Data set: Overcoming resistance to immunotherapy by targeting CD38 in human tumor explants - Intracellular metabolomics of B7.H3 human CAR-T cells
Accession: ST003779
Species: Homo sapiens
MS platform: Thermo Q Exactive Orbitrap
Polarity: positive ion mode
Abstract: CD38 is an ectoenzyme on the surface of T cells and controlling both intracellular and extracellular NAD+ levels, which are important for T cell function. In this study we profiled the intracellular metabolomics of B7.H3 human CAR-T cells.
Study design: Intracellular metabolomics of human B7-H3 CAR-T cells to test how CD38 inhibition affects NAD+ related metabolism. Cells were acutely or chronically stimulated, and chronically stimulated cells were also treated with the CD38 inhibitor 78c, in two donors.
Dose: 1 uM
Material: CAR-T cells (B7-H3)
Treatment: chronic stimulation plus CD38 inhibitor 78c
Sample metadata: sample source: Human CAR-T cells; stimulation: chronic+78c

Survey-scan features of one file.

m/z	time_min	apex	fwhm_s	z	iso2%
121.081	7.35	1.1e7	8	-	-
70.065	7.35	4.3e6	14	1	-
116.071	7.37	2.0e8	14	1	-
102.055	7.39	6.4e6	9	-	-
257.077	7.47	9.1e6	13	1	2
83.061	7.47	3.4e6	17	1	-
117.074	7.49	4.9e6	7	-	-
279.059	7.49	3.0e6	13	1	-
175.072	7.50	4.1e6	17	1	-
247.093	7.52	2.8e7	16	1	1
130.068	7.52	2.6e6	6	-	-
256.093	7.56	4.1e8	15	1	1
184.108	7.56	6.2e6	15	-	-
257.090	7.56	3.5e6	15	-	-
212.103	7.58	3.7e7	15	1	-
263.076	7.58	3.0e7	20	1	2
245.066	7.58	9.6e6	20	1	-
166.098	7.58	5.8e6	16	1	-
122.081	7.58	3.1e6	10	1	-
165.055	7.60	3.5e6	14	1	-
256.107	7.60	2.8e6	15	-	-
182.082	7.62	1.4e7	14	1	-
187.072	7.62	5.8e6	15	1	-
191.106	7.62	4.4e6	13	-	-
136.076	7.62	4.1e6	13	1	-
115.039	7.62	2.6e6	19	1	-
192.109	7.64	7.0e7	14	-	-
145.100	7.64	1.7e7	14	-	-
174.085	7.64	1.5e7	14	-	-
130.068	7.64	5.7e6	8	-	-
127.076	7.66	3.1e6	14	-	-
156.075	7.66	2.9e6	13	-	-
118.086	7.68	8.9e6	30	-	-
171.077	7.70	3.7e6	14	1	29
285.058	7.70	3.4e6	17	-	-
130.068	7.72	4.8e6	7	-	-
217.082	7.74	1.6e7	16	1	-
202.119	7.74	8.8e6	17	1	2
189.087	7.74	8.6e6	13	1	-
130.159	7.76	3.4e6	9	-	-
132.102	7.81	7.2e6	21	-	-
162.113	7.85	2.6e8	13	1	1
144.982	7.85	2.9e6	46	-	-
160.134	7.87	5.8e6	13	1	4
146.118	7.89	2.6e7	13	1	-
89.035	7.93	4.2e6	13	-	-
274.104	7.95	4.4e7	17	1	1
230.114	7.95	7.3e6	19	1	-
144.102	7.95	3.8e6	15	1	-
156.029	7.99	5.0e6	15	1	-
275.088	8.01	9.5e6	19	1	5
185.092	8.01	2.7e6	38	-	-
229.082	8.03	5.2e6	13	1	-
175.108	8.05	3.8e6	13	1	-
155.045	8.06	8.5e6	13	1	-
195.038	8.06	5.4e6	13	1	-
168.077	8.14	6.3e6	12	1	-
198.089	8.14	2.7e6	12	1	-
219.098	8.16	7.3e6	15	1	-
232.082	8.18	3.9e6	13	1	-
166.054	8.20	1.3e7	12	1	5
172.067	8.22	3.5e7	12	-	-
154.044	8.22	3.3e6	12	-	-
106.086	8.26	2.6e6	19	1	-
83.061	8.28	3.0e6	83	-	-
203.067	8.30	2.3e7	10	1	-
130.159	8.30	3.7e6	45	-	-
132.102	8.32	1.1e7	30	-	-
185.056	8.32	8.5e6	10	1	-
167.045	8.32	3.6e6	10	-	-
137.035	8.32	2.7e6	10	1	-
187.072	8.34	1.5e7	9	1	-
247.093	8.34	9.4e6	15	-	-
180.087	8.34	4.0e6	10	1	-
277.103	8.35	7.7e6	16	1	2
104.071	8.35	6.7e6	67	-	-
171.113	8.35	6.6e6	120	-	-
74.097	8.35	4.9e6	15	1	-
250.092	8.35	2.7e6	53	-	-
214.071	8.37	1.5e7	12	1	-
178.071	8.37	4.0e6	8	1	-
247.058	8.37	3.4e6	9	1	-
234.077	8.37	2.9e6	67	-	-
217.082	8.43	1.8e7	12	1	-
258.110	8.43	7.1e6	12	1	-
155.045	8.43	5.7e6	13	-	-
275.088	8.43	5.0e6	14	1	-
244.082	8.51	5.1e7	9	1	1
132.102	8.51	1.2e7	20	1	-
174.088	8.51	5.9e6	12	1	12
212.095	8.53	7.8e7	29	1	4
239.139	8.55	3.9e6	58	1	-
202.035	8.59	1.6e7	9	1	1
319.077	8.60	9.0e6	12	1	3
274.104	8.60	8.2e6	18	1	2
230.114	8.60	2.9e6	18	1	-
192.051	8.62	2.7e7	16	1	1
219.098	8.64	5.8e6	15	1	-
340.048	8.68	3.0e6	12	-	-
713.068	8.70	1.3e7	12	1	81
